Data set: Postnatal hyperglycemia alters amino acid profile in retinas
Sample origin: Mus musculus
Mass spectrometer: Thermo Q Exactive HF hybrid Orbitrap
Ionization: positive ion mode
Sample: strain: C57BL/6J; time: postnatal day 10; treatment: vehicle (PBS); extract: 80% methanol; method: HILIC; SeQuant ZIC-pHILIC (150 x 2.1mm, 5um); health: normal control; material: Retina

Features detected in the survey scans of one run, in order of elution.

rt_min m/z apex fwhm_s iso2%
6.46 186.0758 7.6e4 19 -
6.46 373.0016 4.3e4 13 -
6.48 171.0762 2.1e5 24 -
6.48 126.0221 1.4e5 18 -
6.48 85.0290 1.3e5 19 -
6.48 190.0142 1.2e5 17 -
6.48 434.0836 5.2e4 13 -
6.48 351.0407 4.0e4 15 -
6.48 166.1115 4.0e4 19 -
6.48 155.0925 3.8e4 11 -
6.48 185.0589 3.2e4 18 -
6.51 289.0402 3.9e5 18 -
6.51 193.0945 2.2e5 19 -
6.51 211.9962 2.0e5 21 -
6.51 250.0506 1.6e5 24 -
6.51 325.1535 9.2e4 13 -
6.51 380.1173 7.5e4 13 -
6.51 206.1021 5.5e4 26 -
6.51 700.1356 4.2e4 12 -
6.51 555.0924 3.5e4 18 -
6.54 218.0795 1.9e5 19 -
6.54 129.1045 1.7e5 6 -
6.54 200.0915 8.1e4 20 -
6.54 206.0479 7.9e4 17 -
6.54 189.1231 7.8e4 22 -
6.54 114.1325 7.7e4 9 -
6.54 240.0838 4.5e4 19 -
6.54 355.0742 3.7e4 18 -
6.56 218.1959 1.9e5 16 -
6.56 188.0373 8.7e4 18 -
6.56 198.0428 8.0e4 15 -
6.56 192.1050 7.5e4 18 -
6.56 248.0637 7.0e4 15 -
6.56 242.0065 6.4e4 11 -
6.56 595.1109 5.8e4 12 -
6.56 346.1606 4.9e4 18 -
6.56 192.0864 4.3e4 16 -
6.56 182.0298 4.0e4 9 -
6.56 218.1024 3.9e4 25 -
6.56 100.0398 3.4e4 18 -
